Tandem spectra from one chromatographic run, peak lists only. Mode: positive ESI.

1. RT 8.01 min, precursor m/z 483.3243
Big peaks: 483.331	311.295
Mid-size peaks: 117.094	334.048
Small peaks: 115.110	199.174	87.045	89.061	283.265	440.248	215.092	481.358	181.086	314.820

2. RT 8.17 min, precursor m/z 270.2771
Big peaks: 211.078	84.082	87.046	97.103	250.112	141.170	86.104	229.188	268.257	268.302

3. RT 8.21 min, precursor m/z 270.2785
Big peaks: 270.277
Small peaks: 213.147

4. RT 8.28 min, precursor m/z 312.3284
Big peaks: 270.318	310.249	276.243	268.300	271.282	107.084	99.057	147.119	308.764

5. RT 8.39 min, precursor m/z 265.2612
Big peaks: 97.100	135.118	206.192	81.069	125.092	123.119	247.242	163.145	205.050	111.117	109.101
Mid-size peaks: 98.983	121.101	141.128

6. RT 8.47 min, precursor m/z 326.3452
Big peaks: 284.294	326.341
Mid-size peaks: 285.296

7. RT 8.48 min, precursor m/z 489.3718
Big peaks: 311.293
Mid-size peaks: 487.358	137.102
Small peaks: 474.331	247.223	311.716	89.061	161.057	269.248	431.382	468.315	311.064	81.068	190.093

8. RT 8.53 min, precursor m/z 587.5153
Big peaks: 585.434
Mid-size peaks: 558.030	339.326	87.046	117.087	284.280	584.390	286.029	199.135	340.384	207.208	215.131	330.208	525.417

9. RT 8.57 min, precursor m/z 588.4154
Big peaks: 585.427	227.203
Mid-size peaks: 586.446	206.143	117.092	204.151	310.313	175.131	558.029	586.038	339.327	465.394	345.343	163.111

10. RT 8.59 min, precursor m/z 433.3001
Big peaks: 98.984
Mid-size peaks: 433.300
Small peaks: 267.172	229.009	196.974	197.025	210.988	267.089	181.984	213.006	282.105

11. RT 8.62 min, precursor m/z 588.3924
Big peaks: 588.384	227.200	87.042
Mid-size peaks: 305.245	585.428	228.203	586.046	585.387	585.895	476.010	558.007	117.091	234.179	526.424

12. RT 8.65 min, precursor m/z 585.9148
Big peaks: 117.089	227.202	175.130	115.116	144.101	255.234	199.175	233.171	265.254	124.121	279.194	95.087	311.294	558.011

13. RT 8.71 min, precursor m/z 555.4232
Big peaks: 555.428
Mid-size peaks: 227.198	553.280	237.179
Small peaks: 255.232	553.860	87.028	283.280	553.365	109.100	133.086	221.234	205.110	260.185

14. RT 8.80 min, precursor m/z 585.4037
Big peaks: 265.251	283.265	248.150	117.089	115.109	129.096	116.071	583.446	570.848	210.811	99.081	83.085	176.134	311.304

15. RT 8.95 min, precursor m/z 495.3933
Big peaks: 98.984
Mid-size peaks: 435.357	457.353	437.390	83.085	283.257	359.709	453.316	181.141	341.067	437.215
Small peaks: 109.102	116.994	281.846

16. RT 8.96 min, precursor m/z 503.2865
Big peaks: 503.282
Mid-size peaks: 457.269	81.074	501.346	113.058	501.296	261.066	426.160	458.979
Small peaks: 478.395	168.181	487.436	390.058	203.182

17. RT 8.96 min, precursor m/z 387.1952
Big peaks: 387.197
Mid-size peaks: 385.288	385.257	266.259
Small peaks: 385.216	273.111	342.192	147.110	201.113	281.235

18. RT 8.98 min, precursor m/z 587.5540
Big peaks: 586.045	587.551	585.438	309.270	585.473	558.012
Mid-size peaks: 475.988	239.140	97.098	263.231	531.240	311.295	171.104	277.140

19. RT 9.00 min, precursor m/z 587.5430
Big peaks: 587.538	558.016	87.044
Mid-size peaks: 309.278	115.078	586.034	312.298	322.230	165.127	243.173	234.170	445.711	585.364	267.275

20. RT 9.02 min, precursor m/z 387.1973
Big peaks: 387.194
Mid-size peaks: 385.253	283.152	385.296	341.186	151.149	339.323	157.082
Small peaks: 283.254	341.271	239.230

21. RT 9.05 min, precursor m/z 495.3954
Big peaks: 98.984
Mid-size peaks: 435.359	267.173	89.058	116.995	254.250	184.063
Small peaks: 265.253	151.153	157.124	256.255	457.355	308.189	493.510

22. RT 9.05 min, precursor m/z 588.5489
Big peaks: 588.555	586.044
Mid-size peaks: 311.296	558.019	87.046	305.874	247.240	531.268	265.253	309.295	290.042	227.198	263.246	81.034

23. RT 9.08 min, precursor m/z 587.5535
Big peaks: 587.549
Mid-size peaks: 175.133	311.293	584.455	227.202	204.149	255.233	306.261	419.120
Small peaks: 87.044	321.066	186.124	404.776	363.195

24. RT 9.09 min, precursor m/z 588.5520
Big peaks: 588.551	311.295	586.047
Mid-size peaks: 85.101	175.127	587.052	558.011	227.200	199.165	244.163	263.235	313.290	586.454	585.499

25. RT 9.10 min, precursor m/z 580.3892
Big peaks: 580.387	117.087
Mid-size peaks: 215.146	175.131	255.233	310.313	273.179	282.272	578.412	227.200	223.155	233.171	577.909	525.362

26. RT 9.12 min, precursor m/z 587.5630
Big peaks: 585.415	81.029	311.294	215.148	558.006	87.044	117.091	263.238	186.131	227.251	371.246	584.437	225.053	337.188

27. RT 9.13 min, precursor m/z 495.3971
Big peaks: 98.984
Mid-size peaks: 436.372	435.365	139.119	87.044
Small peaks: 493.227	267.171	116.997	283.191	97.068	121.104	159.122	436.530	450.460

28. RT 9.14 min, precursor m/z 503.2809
Big peaks: 503.282
Mid-size peaks: 457.270	460.286	310.311	501.368	149.133	318.089	135.118	501.557
Small peaks: 390.338	501.232	385.351	219.181	452.340

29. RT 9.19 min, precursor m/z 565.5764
Big peaks: 282.279	310.310
Mid-size peaks: 299.305	311.313	281.295	283.266	309.328	327.336	265.253
Small peaks: 175.134	328.338

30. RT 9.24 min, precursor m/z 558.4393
Big peaks: 124.087	227.196
Mid-size peaks: 87.042	556.370	515.322	203.141	171.142	555.408	117.088	265.166	355.083	228.199	255.238	85.101

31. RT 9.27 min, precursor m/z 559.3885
Big peaks: 559.380	124.086
Mid-size peaks: 515.340	87.045	227.209	125.089	203.130	556.420	235.161	233.168	199.142	155.097	171.137
Small peaks: 157.103

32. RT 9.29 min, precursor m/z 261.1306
Big peaks: 261.130
Small peaks: 165.113	231.030	235.092	205.071	204.081	232.029	233.873

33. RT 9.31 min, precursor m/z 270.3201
Big peaks: 189.109	151.144	165.162	171.154	187.113	230.131	254.057	85.101	228.210	214.220

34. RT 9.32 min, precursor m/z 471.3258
Big peaks: 471.332
Mid-size peaks: 128.062
Small peaks: 469.202	417.155	371.354	379.315	419.221	467.190	454.432	393.308	425.319

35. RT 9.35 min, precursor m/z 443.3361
Big peaks: 443.333
Mid-size peaks: 399.242	441.260	205.097	165.088	284.173	200.118	243.104	358.190	199.145
Small peaks: 263.236	439.099

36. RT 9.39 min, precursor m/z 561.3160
Big peaks: 310.309	559.380	282.279	124.087
Mid-size peaks: 299.299	309.328	125.075	558.365
Small peaks: 124.039	190.899	558.529	460.287	193.068	280.894

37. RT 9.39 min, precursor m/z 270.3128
Big peaks: 270.315
Small peaks: 253.221	85.101

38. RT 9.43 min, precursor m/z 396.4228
Big peaks: 396.419
Small peaks: 228.208	324.178	195.119	124.998	394.348	284.809	377.335	394.209	213.073	127.139	107.088	394.394

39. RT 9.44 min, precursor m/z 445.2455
Big peaks: 445.240
Mid-size peaks: 443.332	443.294
Small peaks: 297.895	165.090	283.114	80.062	157.123	173.147	189.127	285.007	341.290	387.253	111.072

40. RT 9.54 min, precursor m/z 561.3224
Big peaks: 561.327	559.385	310.313
Mid-size peaks: 124.086	283.263	282.281	299.301	559.521	175.132
Small peaks: 558.962	285.326	309.333	415.243	266.284

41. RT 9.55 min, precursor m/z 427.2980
Big peaks: 427.301
Mid-size peaks: 153.167
Small peaks: 165.086	190.099	137.120	203.129	121.101	96.081	408.167	187.180	336.329	233.175	310.304	425.049

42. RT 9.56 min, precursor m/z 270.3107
Big peaks: 270.314
Mid-size peaks: 108.090	102.066
Small peaks: 230.139	256.275	251.162

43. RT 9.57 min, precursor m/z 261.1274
Big peaks: 261.131
Mid-size peaks: 245.149
Small peaks: 220.115	189.056	90.976	93.071	235.111

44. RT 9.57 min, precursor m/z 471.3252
Big peaks: 471.332
Mid-size peaks: 469.341	376.307	388.121	453.351
Small peaks: 231.167	383.130	154.000	171.016	276.157	468.462	469.430	468.260	469.174

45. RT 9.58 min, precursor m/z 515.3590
Big peaks: 515.355
Mid-size peaks: 513.345
Small peaks: 512.497	513.498	116.991	469.349	101.060	98.984	262.884	176.962	133.087	459.312	203.133	390.229

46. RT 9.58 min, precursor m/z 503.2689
Big peaks: 501.366	457.279	399.236	165.092	155.142	268.201	279.219	289.178	135.119	296.180	307.116	347.329	311.311	287.035

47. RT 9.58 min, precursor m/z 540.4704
Big peaks: 282.281	537.537	283.283
Mid-size peaks: 299.306	538.541	255.236	87.041	540.466	281.291	537.258	125.134	203.130	133.084	99.078

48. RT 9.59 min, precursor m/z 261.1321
Big peaks: 261.131
Mid-size peaks: 246.046
Small peaks: 194.027	189.088

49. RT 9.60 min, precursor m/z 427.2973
Big peaks: 427.303
Mid-size peaks: 425.358	95.085	281.291	341.174
Small peaks: 189.126	85.096	97.100	382.300	425.302	190.895

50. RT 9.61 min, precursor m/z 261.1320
Big peaks: 261.133
Small peaks: 81.066	90.978	130.030

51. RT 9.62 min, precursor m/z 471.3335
Big peaks: 471.330
Mid-size peaks: 247.126	151.113
Small peaks: 283.124	229.142	247.007	123.075	331.193

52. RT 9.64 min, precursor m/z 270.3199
Big peaks: 241.050	252.205	243.896

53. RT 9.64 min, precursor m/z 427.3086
Big peaks: 427.304
Mid-size peaks: 425.284
Small peaks: 303.230	416.189	376.136	135.079	401.342	311.281	425.199	165.095	135.100	381.255	238.118	425.385

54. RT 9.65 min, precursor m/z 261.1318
Big peaks: 261.130
Small peaks: 185.173	205.119	206.075	144.093	101.092	259.118	86.106	246.084	200.064

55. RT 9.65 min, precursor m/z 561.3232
Big peaks: 559.381	561.327
Mid-size peaks: 124.086	283.262	282.278	310.307	83.086	513.347	557.193
Small peaks: 247.187	135.114	281.299	193.131	435.347

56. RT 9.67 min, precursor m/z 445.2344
Big peaks: 445.238
Mid-size peaks: 443.331	443.297	399.237
Small peaks: 109.104	137.061	256.881	211.094	443.230	341.190	261.133	442.312	161.134	359.024

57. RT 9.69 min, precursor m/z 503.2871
Big peaks: 503.283
Mid-size peaks: 457.278	501.309	501.373
Small peaks: 438.408	500.360	311.294	501.082	153.128	425.256	500.509	406.037	119.097	331.271

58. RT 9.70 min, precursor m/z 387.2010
Big peaks: 387.197	385.259
Mid-size peaks: 341.193	128.114	133.089
Small peaks: 223.067	99.082	283.174	385.127	172.116	385.188	210.135	371.220

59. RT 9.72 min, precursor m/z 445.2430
Big peaks: 445.241
Mid-size peaks: 443.300	443.332	399.229
Small peaks: 443.269	110.078	185.132	115.077	133.084	283.141	365.045	287.066	439.673	442.357

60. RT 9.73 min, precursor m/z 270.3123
Big peaks: 270.314
Mid-size peaks: 113.135
Small peaks: 85.100	109.103	135.118	121.103	138.099	224.163

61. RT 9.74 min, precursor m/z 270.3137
Big peaks: 148.091	253.215	85.097

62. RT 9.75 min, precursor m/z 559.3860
Big peaks: 559.380	124.087
Mid-size peaks: 177.116	557.364	87.042	145.084
Small peaks: 556.362	165.093	457.283	81.019	416.993	171.018	210.109	255.245

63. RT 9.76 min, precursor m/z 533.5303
Big peaks: 531.389	282.281	531.305
Mid-size peaks: 531.487	197.131	281.293	461.255	247.237	235.217	83.090	531.253	143.084	280.326	183.120

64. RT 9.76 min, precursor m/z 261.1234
Big peaks: 132.045	173.058	161.095	221.051

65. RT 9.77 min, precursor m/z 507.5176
Big peaks: 282.282	505.347	254.248	504.312	504.290	299.295	271.274	255.261	256.264	266.251	272.276	505.289	143.141
Mid-size peaks: 135.116

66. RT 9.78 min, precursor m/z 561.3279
Big peaks: 561.327	559.381	124.088
Mid-size peaks: 310.306	117.090	559.533	282.284	513.380
Small peaks: 515.325	233.171	371.683	558.370	557.846	281.294

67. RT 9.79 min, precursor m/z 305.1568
Big peaks: 305.155
Mid-size peaks: 303.139	212.239
Small peaks: 303.312	303.255	97.060	303.094

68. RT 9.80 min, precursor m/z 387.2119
Big peaks: 385.257
Mid-size peaks: 339.346	385.083	91.049	319.138	385.351	240.235	133.089	295.187
Small peaks: 341.195	342.188	303.028	385.122	136.038

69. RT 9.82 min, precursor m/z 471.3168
Big peaks: 283.168	247.249	468.345	469.304	264.124	321.270	468.544	161.082	159.113	166.091	425.261	469.219	446.973	451.333

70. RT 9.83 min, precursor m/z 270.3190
Big peaks: 270.317
Mid-size peaks: 85.102	156.018
Small peaks: 183.131	184.206	178.787	100.118	99.117	251.165	97.098	268.263	230.134	210.079	225.830

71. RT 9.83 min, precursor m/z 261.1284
Big peaks: 261.131
Small peaks: 215.063	205.075

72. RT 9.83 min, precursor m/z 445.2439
Big peaks: 445.239
Mid-size peaks: 443.338	443.301
Small peaks: 399.229	400.245	235.137	429.085	183.073	283.257	355.215	425.236	371.230	341.178

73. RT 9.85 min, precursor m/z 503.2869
Big peaks: 503.282
Mid-size peaks: 501.342
Small peaks: 483.290	444.984	439.250	355.244	155.066	400.232	501.290	344.177	461.038	437.194	339.246	457.295

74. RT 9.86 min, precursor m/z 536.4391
Big peaks: 536.439	282.278	444.374
Mid-size peaks: 299.305	445.387	283.280	121.101	281.298	198.134	159.110	163.793	169.100	177.172	241.215

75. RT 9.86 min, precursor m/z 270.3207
Big peaks: 227.142	112.083	254.245

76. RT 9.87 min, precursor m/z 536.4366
Big peaks: 536.441	282.276
Mid-size peaks: 520.517	444.370	283.280	264.271	299.304	388.310	177.110	202.184	385.211	142.078	174.136	321.274

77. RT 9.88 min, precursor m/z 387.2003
Big peaks: 387.199
Mid-size peaks: 385.291	385.249	341.195
Small peaks: 91.051	371.210	372.229	342.190	178.117	296.331	213.004	370.321

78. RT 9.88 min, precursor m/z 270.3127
Big peaks: 270.316
Small peaks: 158.157	205.103	227.137	253.188

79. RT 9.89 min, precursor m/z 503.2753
Big peaks: 503.283
Mid-size peaks: 457.279	501.350	399.228	324.168
Small peaks: 445.161	464.980	501.298	399.193	491.191	477.423

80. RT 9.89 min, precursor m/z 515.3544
Big peaks: 515.355
Small peaks: 435.359	469.326	204.079	473.238	439.472	445.318	512.496	513.424	461.393	501.388	379.299	226.215	299.161

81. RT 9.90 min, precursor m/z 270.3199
Big peaks: 202.251	100.075	213.118	127.145	235.072	254.242	172.079	268.266

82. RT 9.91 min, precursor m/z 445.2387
Big peaks: 445.243
Mid-size peaks: 443.296	443.325	87.057
Small peaks: 399.234	342.203	443.234	207.175	233.003	425.308	400.236	442.365	415.357	257.005

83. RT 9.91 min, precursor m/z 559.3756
Big peaks: 559.380
Mid-size peaks: 124.086	556.390	416.252	557.369	515.329
Small peaks: 557.424	243.056	544.508	250.175	271.058	291.884	397.260	253.271

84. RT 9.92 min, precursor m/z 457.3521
Big peaks: 457.345
Mid-size peaks: 455.336	289.134	263.240	319.200
Small peaks: 454.416	455.221	411.284	443.247	455.001	171.008	455.293

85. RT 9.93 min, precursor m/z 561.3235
Big peaks: 559.381	561.323
Mid-size peaks: 124.085	559.521	310.310
Small peaks: 283.266	281.293

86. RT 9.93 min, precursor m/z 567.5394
Big peaks: 565.562	310.306	282.274
Mid-size peaks: 265.250	283.270	264.262	267.266	311.314	285.284	247.242	299.304	264.284	565.348	546.519

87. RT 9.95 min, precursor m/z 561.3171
Big peaks: 559.382
Mid-size peaks: 559.529	124.088
Small peaks: 515.315	310.304	458.272	516.332	299.311	479.313

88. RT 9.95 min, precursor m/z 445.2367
Big peaks: 445.240
Mid-size peaks: 443.296	443.326	351.076
Small peaks: 281.002	399.240	341.192	402.895	400.244	376.254

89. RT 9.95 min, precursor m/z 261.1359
Big peaks: 261.132
Small peaks: 198.189	205.073

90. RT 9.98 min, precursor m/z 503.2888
Big peaks: 503.281
Mid-size peaks: 501.330	457.272	501.380	137.919	458.281
Small peaks: 483.381	218.076	385.258	445.230	87.043	357.190	500.290	483.006

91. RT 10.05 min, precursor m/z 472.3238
Big peaks: 98.985	470.309	407.861	470.437	429.283	337.236	469.389	431.229	453.357	87.043	172.966
Mid-size peaks: 427.258	469.303	387.197

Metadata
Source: Homo sapiens
Mass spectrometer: maXis impact HD
Study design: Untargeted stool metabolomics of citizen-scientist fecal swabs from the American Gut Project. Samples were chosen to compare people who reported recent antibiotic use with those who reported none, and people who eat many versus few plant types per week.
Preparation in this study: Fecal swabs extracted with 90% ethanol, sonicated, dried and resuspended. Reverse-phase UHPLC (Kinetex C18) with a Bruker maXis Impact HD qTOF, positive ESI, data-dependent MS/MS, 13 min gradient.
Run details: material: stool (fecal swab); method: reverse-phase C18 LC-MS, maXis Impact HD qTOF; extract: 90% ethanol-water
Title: American Gut Phase 1 - Metabolomics
Repository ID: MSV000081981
